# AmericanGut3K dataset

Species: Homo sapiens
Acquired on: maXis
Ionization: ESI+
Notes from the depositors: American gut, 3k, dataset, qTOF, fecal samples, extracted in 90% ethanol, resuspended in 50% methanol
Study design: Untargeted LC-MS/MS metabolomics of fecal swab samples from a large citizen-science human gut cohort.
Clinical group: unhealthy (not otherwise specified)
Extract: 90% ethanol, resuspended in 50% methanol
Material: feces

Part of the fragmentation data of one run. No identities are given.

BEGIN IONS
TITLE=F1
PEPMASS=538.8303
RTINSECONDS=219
87.0427 17
89.0586 82
124.0791 18
133.0847 100
155.0960 23
168.1049 9
177.1102 54
199.1212 12
221.1345 20
243.1473 10
END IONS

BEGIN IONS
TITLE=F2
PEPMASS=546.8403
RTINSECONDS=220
89.0588 80
103.0376 54
133.0840 100
147.0638 19
166.0887 20
177.1090 36
199.1244 22
221.1389 43
243.1513 19
545.2849 60
END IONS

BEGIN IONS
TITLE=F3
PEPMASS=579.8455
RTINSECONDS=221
89.0579 59
133.0848 74
166.0896 22
177.1098 46
188.1021 29
210.1130 27
568.8559 25
571.3351 57
571.8347 54
579.8438 100
END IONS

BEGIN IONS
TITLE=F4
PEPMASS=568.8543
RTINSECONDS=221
89.0574 46
133.0844 72
144.0745 15
166.0876 15
177.1101 31
188.1032 13
210.1136 10
221.1360 13
560.8417 11
567.2991 100
END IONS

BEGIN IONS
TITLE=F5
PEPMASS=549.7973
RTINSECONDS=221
89.0597 79
103.0375 100
133.0858 63
151.0688 16
166.0896 14
177.1109 18
221.1368 27
305.1616 18
523.7798 20
547.3170 24
END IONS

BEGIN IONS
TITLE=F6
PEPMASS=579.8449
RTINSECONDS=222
89.0583 67
133.0846 100
177.1084 52
188.1022 23
221.1343 22
571.3342 88
571.8386 47
577.3735 21
577.8762 24
579.8395 47
END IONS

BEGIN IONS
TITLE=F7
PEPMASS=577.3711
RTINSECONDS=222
89.0589 43
133.0832 66
177.1105 18
568.8611 35
571.3303 21
571.8298 19
574.2908 100
574.7882 46
575.2861 33
575.3129 31
END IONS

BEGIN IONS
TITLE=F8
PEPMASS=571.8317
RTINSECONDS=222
89.0576 52
103.0374 57
133.0835 100
177.1118 43
188.1055 15
191.0873 16
210.1164 19
221.1342 23
239.1198 15
569.3430 21
END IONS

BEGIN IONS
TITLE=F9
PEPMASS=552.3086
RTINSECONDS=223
87.0422 23
89.0581 48
103.0376 100
103.0736 34
133.0851 33
147.0668 25
177.1126 37
184.0991 22
228.1282 20
250.1402 37
END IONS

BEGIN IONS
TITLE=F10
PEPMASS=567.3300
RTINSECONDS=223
87.0429 21
89.0582 67
103.0377 100
124.0798 43
131.0701 22
133.0823 100
146.0921 24
177.1079 84
199.1260 37
221.1361 69
END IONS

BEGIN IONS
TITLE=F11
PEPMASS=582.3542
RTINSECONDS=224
89.0583 82
133.0850 100
155.0966 29
177.1110 66
199.1223 27
221.1367 45
243.1510 27
265.1649 19
309.1927 10
579.8441 11
END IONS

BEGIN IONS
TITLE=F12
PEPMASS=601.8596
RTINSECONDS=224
89.0576 40
133.0846 74
177.1098 33
265.1653 15
593.3467 23
593.8464 35
594.3428 19
599.2292 38
600.2366 16
601.8555 100
END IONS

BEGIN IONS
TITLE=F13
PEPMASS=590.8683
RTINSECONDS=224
89.0586 78
133.0842 84
144.0764 25
146.0908 18
177.1115 40
221.1367 24
232.1264 26
265.1632 35
589.3124 100
590.8732 19
END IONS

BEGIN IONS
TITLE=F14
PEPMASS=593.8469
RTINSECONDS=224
89.0585 100
103.0363 31
133.0847 97
166.0888 25
177.1116 83
188.1002 18
193.0455 36
221.1346 22
254.1432 20
591.8547 15
END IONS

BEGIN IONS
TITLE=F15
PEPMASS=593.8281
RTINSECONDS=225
89.0584 59
103.0373 75
133.0840 96
175.0954 21
177.1112 43
221.1367 42
261.1321 21
591.3562 37
591.8598 24
593.8270 100
END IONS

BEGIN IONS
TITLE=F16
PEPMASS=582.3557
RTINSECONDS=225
80.0551 19
87.0415 19
89.0579 67
103.0376 100
117.0920 24
133.0859 80
177.1095 58
221.1379 24
261.1304 28
579.3475 23
END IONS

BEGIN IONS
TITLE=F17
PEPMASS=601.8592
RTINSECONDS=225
89.0584 89
124.0797 20
133.0851 100
155.0972 19
177.1111 71
199.1239 19
221.1372 57
254.1401 14
265.1629 26
593.3505 15
END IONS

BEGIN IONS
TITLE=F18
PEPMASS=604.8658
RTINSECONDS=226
87.0416 23
89.0596 67
103.0373 63
124.0810 21
133.0844 100
155.0965 20
177.1105 58
199.1242 28
221.1326 30
261.1333 20
END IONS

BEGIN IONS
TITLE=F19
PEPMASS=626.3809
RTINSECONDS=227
89.0583 14
133.0844 20
177.1102 15
221.1345 5
247.9312 4
287.9450 5
541.0078 9
622.0306 7
623.0309 100
624.0361 29
END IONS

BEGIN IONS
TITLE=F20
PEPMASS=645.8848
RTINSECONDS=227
89.0581 40
133.0835 41
144.0755 17
177.1137 19
634.8963 23
637.3727 24
637.8744 22
643.2621 30
643.4138 35
645.8831 100
END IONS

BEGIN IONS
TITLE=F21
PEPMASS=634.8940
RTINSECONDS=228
89.0583 44
133.0845 75
144.0730 21
177.1112 35
188.1051 22
221.1378 29
254.1412 25
276.1559 19
631.3664 18
633.3450 100
END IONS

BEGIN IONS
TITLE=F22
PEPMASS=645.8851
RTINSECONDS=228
89.0582 100
102.0662 18
133.0828 100
177.1107 57
199.1279 30
221.1354 43
265.1648 24
637.8715 18
643.3981 34
645.8865 29
END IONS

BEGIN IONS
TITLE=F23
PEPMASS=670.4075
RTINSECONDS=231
89.0584 61
133.0836 100
134.0872 21
155.0964 20
177.1110 57
199.1226 29
221.1359 32
243.1517 16
287.1781 17
667.8876 25
END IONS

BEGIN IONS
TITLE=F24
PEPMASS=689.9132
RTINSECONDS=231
89.0588 36
133.0839 13
221.1317 13
622.0325 11
678.9206 15
679.4305 17
681.3964 14
687.2876 19
687.4368 38
689.9098 100
END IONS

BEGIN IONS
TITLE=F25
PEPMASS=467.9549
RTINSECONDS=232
89.0583 84
102.0666 32
124.0789 24
133.0845 100
146.0935 27
155.1004 24
166.0901 30
177.1106 65
221.1373 29
243.1469 19
END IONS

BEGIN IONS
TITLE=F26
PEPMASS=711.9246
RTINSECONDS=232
89.0598 27
133.0846 33
320.1768 17
701.4493 16
701.9413 15
703.4146 19
708.4729 19
709.4442 38
709.9468 37
711.9222 100
END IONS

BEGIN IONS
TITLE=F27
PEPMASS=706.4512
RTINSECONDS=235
89.0580 4
133.0860 9
235.1092 3
380.3296 3
423.5019 3
441.0251 3
561.3875 3
703.3670 4
704.4022 4
706.4535 100
END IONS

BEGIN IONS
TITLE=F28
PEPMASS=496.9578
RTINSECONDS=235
89.0584 62
102.0622 16
133.0849 100
144.0771 23
166.0882 26
177.1129 66
199.1235 22
210.1152 18
221.1381 32
265.1646 21
END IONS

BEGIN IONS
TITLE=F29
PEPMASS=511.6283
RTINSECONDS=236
89.0593 100
133.0837 47
155.0980 29
166.0871 21
177.1112 64
188.1012 36
210.1142 48
215.1254 23
243.1458 22
254.1452 27
END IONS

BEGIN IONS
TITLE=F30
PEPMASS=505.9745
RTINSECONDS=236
87.0418 15
89.0588 57
102.0666 19
124.0796 16
133.0844 100
155.0989 28
177.1112 58
199.1249 16
221.1374 18
265.1638 15
END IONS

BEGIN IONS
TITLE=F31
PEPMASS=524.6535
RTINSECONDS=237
89.0592 100
133.0856 83
166.0920 34
177.1089 52
182.0556 18
188.1031 52
221.1199 19
221.1419 19
254.1406 37
520.6243 19
END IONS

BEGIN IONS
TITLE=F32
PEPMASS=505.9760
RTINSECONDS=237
87.0417 17
89.0585 100
102.0658 38
124.0805 45
133.0837 86
146.0939 29
155.0985 41
177.1105 58
199.1250 26
221.1364 38
END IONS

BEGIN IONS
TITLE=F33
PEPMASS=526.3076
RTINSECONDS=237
89.0585 100
124.0788 25
133.0839 75
166.0899 24
177.1095 76
188.1032 19
199.1248 24
210.1141 16
221.1378 33
232.1246 21
END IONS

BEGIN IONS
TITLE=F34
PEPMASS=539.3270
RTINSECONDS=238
80.0528 24
89.0584 94
133.0844 68
155.0975 37
177.1105 100
188.1039 20
215.1254 25
221.1346 19
243.1481 20
254.1512 17
END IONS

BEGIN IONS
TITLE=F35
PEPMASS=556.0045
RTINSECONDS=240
89.0586 96
124.0785 48
133.0850 100
155.0982 28
166.0887 24
177.1122 51
210.1126 25
215.1253 22
221.1355 37
254.1452 21
END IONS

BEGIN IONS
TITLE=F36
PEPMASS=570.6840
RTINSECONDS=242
89.0577 100
103.0362 31
124.0803 31
133.0847 91
155.1013 27
177.1098 62
188.1044 68
221.1353 30
243.1523 31
254.1417 26
END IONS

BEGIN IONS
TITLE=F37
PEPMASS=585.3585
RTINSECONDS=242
87.0422 17
89.0581 62
133.0847 100
155.1035 14
166.0903 33
177.1129 48
188.1017 25
210.1171 25
221.1371 36
276.1536 15
END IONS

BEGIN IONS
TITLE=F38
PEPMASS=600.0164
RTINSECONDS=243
89.0584 100
102.0564 18
124.0786 22
133.0831 37
144.0764 28
177.1126 36
210.1169 22
215.1225 23
221.1325 43
309.1714 17
END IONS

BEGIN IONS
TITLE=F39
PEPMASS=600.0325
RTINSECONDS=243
89.0582 100
117.0899 17
133.0845 83
155.0985 15
166.0870 21
177.1105 91
188.1005 23
221.1391 26
243.1499 34
287.1734 16
END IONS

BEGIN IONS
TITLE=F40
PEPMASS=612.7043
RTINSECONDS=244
89.0575 53
102.0661 20
124.0772 14
133.0842 100
144.0772 26
168.1103 19
177.1108 64
199.1213 33
210.1158 15
221.1360 22
END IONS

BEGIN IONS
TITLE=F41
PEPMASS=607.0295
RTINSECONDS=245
89.0582 100
102.0684 13
133.0838 51
146.0910 14
155.0970 36
166.0898 26
177.1079 39
199.1181 18
221.1400 24
243.1518 18
END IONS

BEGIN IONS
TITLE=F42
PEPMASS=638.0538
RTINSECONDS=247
89.0579 80
117.0864 19
133.0840 69
144.0732 13
155.0984 42
177.1107 100
199.1263 16
221.1373 52
243.1474 29
265.1599 21
END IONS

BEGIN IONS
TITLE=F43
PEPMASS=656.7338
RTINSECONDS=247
89.0571 59
102.0645 18
117.0900 21
133.0838 100
144.0728 36
177.1124 18
221.1378 36
243.1530 20
330.2233 18
637.0527 16
END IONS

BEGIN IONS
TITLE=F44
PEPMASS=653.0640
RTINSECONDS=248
87.0421 35
89.0579 90
133.0844 91
155.0996 51
177.1129 100
199.1286 39
221.1392 53
243.1506 25
309.1844 24
353.2095 26
END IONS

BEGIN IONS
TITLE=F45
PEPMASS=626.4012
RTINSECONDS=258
245.9371 9
248.9191 4
290.9239 4
331.9534 5
476.9919 4
540.0123 4
541.0140 11
622.0319 4
623.0312 100
624.0330 38
END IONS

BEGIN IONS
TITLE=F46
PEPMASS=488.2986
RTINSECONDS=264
142.9758 7
144.1130 8
158.0776 8
173.8103 8
199.1478 7
215.1755 11
263.1703 10
409.2007 7
486.3323 9
488.3027 100
END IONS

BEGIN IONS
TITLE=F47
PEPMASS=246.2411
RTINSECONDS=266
124.0874 12
146.0595 9
159.9705 6
175.0667 6
181.0737 7
202.0559 9
205.0100 6
222.9138 7
244.0225 7
246.2395 100
END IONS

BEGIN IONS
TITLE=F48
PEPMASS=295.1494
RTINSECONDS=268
107.0845 8
117.0700 8
153.1291 15
235.0422 14
265.9110 8
277.0712 8
277.2065 9
282.1102 8
293.2072 17
295.1476 100
END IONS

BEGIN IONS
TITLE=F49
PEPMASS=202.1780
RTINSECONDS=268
83.0486 8
85.0666 9
117.0089 8
155.9804 11
156.1679 13
174.1829 21
184.1711 10
202.1787 100
END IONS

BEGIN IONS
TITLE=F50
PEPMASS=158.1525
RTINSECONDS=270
102.0899 14
117.9528 4
125.0027 8
128.9495 6
151.9769 5
156.0497 6
158.1533 100
END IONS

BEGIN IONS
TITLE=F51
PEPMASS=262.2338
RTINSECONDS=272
88.0672 10
113.0955 11
178.9414 12
191.0366 12
205.1263 16
214.2144 45
216.8901 16
236.8342 13
254.0147 14
262.2369 100
END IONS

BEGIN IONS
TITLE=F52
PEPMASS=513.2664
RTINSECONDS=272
80.0532 11
95.0822 13
131.0778 17
167.1753 15
193.0418 12
337.2314 61
338.2382 16
477.2342 13
511.2037 12
513.2683 100
END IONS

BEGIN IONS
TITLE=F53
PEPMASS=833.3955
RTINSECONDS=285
173.0390 11
261.1862 7
315.9185 6
331.0650 30
359.0434 5
458.3500 5
482.3450 5
525.3162 14
526.3183 7
833.3987 100
END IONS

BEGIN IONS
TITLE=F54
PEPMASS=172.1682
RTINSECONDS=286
95.0849 7
125.9651 6
130.0579 8
149.9409 5
172.1673 100
END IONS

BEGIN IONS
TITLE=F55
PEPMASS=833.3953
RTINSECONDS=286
165.0803 15
173.0381 41
197.1148 14
331.0623 32
355.2631 33
373.2744 13
427.3292 13
431.2693 15
457.3305 12
833.4005 100
END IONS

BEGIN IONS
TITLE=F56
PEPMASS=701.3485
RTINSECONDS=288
223.1469 12
227.1686 12
257.1711 12
507.9371 12
525.2870 13
535.0400 16
612.7006 13
613.3433 12
699.3647 17
701.3499 100
END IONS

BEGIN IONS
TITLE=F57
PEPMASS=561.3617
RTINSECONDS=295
133.0647 9
245.0430 7
247.1624 8
334.6877 9
447.3495 8
457.0077 7
471.9490 10
527.2448 7
546.9433 9
561.3633 100
END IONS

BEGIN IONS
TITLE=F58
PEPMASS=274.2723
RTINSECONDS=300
102.0552 9
106.0863 7
125.0668 4
186.0792 10
198.9117 6
223.1366 4
229.9152 4
247.2013 4
257.2641 5
274.2700 100
END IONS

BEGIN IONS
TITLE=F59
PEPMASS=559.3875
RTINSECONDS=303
171.1364 100
172.1405 11
177.1080 4
541.3565 24
542.3729 5
556.2839 3
559.3882 16
END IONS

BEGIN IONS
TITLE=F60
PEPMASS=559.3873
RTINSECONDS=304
89.0589 5
133.0850 4
171.1369 100
172.1391 12
541.3593 18
542.3693 7
559.3860 16
END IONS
